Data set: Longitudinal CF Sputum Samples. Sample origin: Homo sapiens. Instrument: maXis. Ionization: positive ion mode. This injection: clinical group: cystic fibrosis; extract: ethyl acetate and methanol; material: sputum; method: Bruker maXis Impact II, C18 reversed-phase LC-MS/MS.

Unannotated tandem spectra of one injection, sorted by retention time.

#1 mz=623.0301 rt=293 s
strong (>30%): 623.036 133.086 87.045 557.222 527.992 102.068 131.069
medium (5-30%): 284.893 493.002 239.147 263.157 408.900 201.103 456.836

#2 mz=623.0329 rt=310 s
strong (>30%): 623.031 477.985 408.900 199.065 563.952 484.977 340.112 554.758 318.905 567.305 582.211 267.934 577.611 289.936

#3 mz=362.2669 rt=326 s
strong (>30%): 240.231 307.270 262.211 126.052
medium (5-30%): 233.188 241.236 337.322 261.071
weak (<5%): 323.229 169.071 355.245 174.983 190.965 263.227

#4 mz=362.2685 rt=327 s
strong (>30%): 240.231 307.270 262.211
medium (5-30%): 126.052
weak (<5%): 355.674 230.966 355.262 191.125 136.069 201.187 337.247 241.226 343.046 334.228

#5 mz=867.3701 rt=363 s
strong (>30%): 453.165
medium (5-30%): 454.173 437.192 455.168 605.550
weak (<5%): 604.541 453.367 534.349 337.274 806.001 263.248 439.252 417.146 120.080

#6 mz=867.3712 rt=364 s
strong (>30%): 453.166
medium (5-30%): 454.172 455.169 604.538 605.548 393.307 437.194 603.522 453.261
weak (<5%): 438.189 268.255 124.125 733.719 249.254

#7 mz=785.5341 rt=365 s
strong (>30%): 268.263 184.074
medium (5-30%): 371.325 269.267 605.542 603.534 437.194 393.306 372.330 339.289
weak (<5%): 599.508 604.532 353.311 265.247

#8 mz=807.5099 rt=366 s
strong (>30%): 393.311
medium (5-30%): 437.195 184.077 394.320 621.546 713.396 635.705 281.151 341.315 155.089 279.236 687.495 330.170 515.222

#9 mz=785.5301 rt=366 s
strong (>30%): 268.263 184.075
medium (5-30%): 371.327 269.267 603.533 437.191 605.550 604.537 339.284 602.541 372.329
weak (<5%): 138.061 438.188 185.072

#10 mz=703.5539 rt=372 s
strong (>30%): 184.072 339.289
medium (5-30%): 337.277 438.185 701.571 120.079 364.257 340.293 124.998 477.230 502.956 336.765 506.827 180.181

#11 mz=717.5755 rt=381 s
strong (>30%): 184.073
medium (5-30%): 123.121 328.174 339.287 249.109 310.939 505.067 337.275 572.966 578.534 437.192 540.238 585.330 169.195

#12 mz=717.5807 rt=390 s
strong (>30%): 184.072
medium (5-30%): 577.526 185.073 265.247 640.960 571.221 502.597 401.170 158.921 271.171 479.568 389.303 576.523 532.418

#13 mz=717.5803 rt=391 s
strong (>30%): 184.073
medium (5-30%): 339.283 575.502 239.117 80.948 577.506 397.088 705.396 612.969 527.931 358.222 525.224 576.055 454.900

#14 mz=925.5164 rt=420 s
strong (>30%): 922.010
medium (5-30%): 923.012 492.229 925.520 777.479 863.612 600.306 828.416 284.163 286.174 373.205 891.133 656.442 505.375

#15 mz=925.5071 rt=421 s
strong (>30%): 922.006 923.017
medium (5-30%): 925.513 888.440 782.149 184.072 801.208 327.982 291.131 433.206
weak (<5%): 665.330 920.396 265.145 459.324

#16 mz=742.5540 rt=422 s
strong (>30%): 184.073 605.546 603.533
medium (5-30%): 604.536
weak (<5%): 146.091 121.107 109.105 91.084 311.257 339.282 338.280 85.119 412.741 363.286

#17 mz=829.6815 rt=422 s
strong (>30%): 184.073
medium (5-30%): 826.662 686.979 376.092 770.558 647.567 794.436 274.090 496.259 817.459 119.965 572.711 685.570 585.248

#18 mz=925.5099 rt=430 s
strong (>30%): 922.009 923.011
medium (5-30%): 925.501 135.008 167.106 543.429 228.131 631.897 87.057 564.188 283.024 817.473 479.287 881.590

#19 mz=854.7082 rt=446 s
strong (>30%): 184.073
medium (5-30%): 449.370 280.962 203.018 185.081 605.561 851.655 628.560 704.340 301.025 407.195 245.094 447.144 451.217

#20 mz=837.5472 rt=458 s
strong (>30%): 184.073
medium (5-30%): 654.548 655.562 577.512 835.681 653.555 411.224 776.592 835.548 579.529 651.535 313.279 685.889 744.072

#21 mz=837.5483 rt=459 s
strong (>30%): 184.074
medium (5-30%): 834.599 577.524 651.542 653.547 834.656 578.515 575.511 652.549 776.601 603.525 487.822 654.556 834.504

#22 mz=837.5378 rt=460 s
strong (>30%): 184.073 577.519
medium (5-30%): 653.543 575.506 81.074 654.553 835.604 578.522 655.568 834.595 651.526 652.535 230.156 507.269

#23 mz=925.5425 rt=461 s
strong (>30%): 922.004
medium (5-30%): 923.015 274.093 924.027 203.176 371.216 892.749 439.264 801.586 197.123 462.704 189.164 925.529 186.081

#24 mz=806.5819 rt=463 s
strong (>30%): 184.074
medium (5-30%): 146.983 185.075 605.551 806.570 603.544 792.666 123.116 625.529
weak (<5%): 623.498 619.530 751.513 630.610 186.079

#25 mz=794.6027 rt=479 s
strong (>30%): 184.073
medium (5-30%): 605.547 606.551 794.602 185.076 735.530
weak (<5%): 607.551 86.099 655.565 146.983 737.530 125.000 135.116 265.246

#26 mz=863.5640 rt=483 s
strong (>30%): 603.532 184.072 604.539
medium (5-30%): 605.552 601.516 521.514 803.524 520.509 253.118 845.621 377.164 506.354 265.248 487.216

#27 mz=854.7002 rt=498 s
strong (>30%): 184.074
medium (5-30%): 854.695 185.077
weak (<5%): 851.653 850.670 146.982 852.678 852.723 794.595 205.195 522.340

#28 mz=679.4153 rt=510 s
strong (>30%): 679.415
medium (5-30%): 184.076 495.410 260.153 186.075 267.120
weak (<5%): 264.074 314.289 435.194 593.808 341.292 324.161 538.513 529.321

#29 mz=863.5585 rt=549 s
strong (>30%): 184.072 603.538
medium (5-30%): 604.555 601.525 247.146 337.272 676.533 145.099 163.150 499.369 605.547 844.670 599.500 742.577

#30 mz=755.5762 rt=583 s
strong (>30%): 184.074 361.275
medium (5-30%): 362.276 363.287 613.556 392.291 337.273 307.297 611.540 203.179
weak (<5%): 185.076 389.302 339.290 466.338
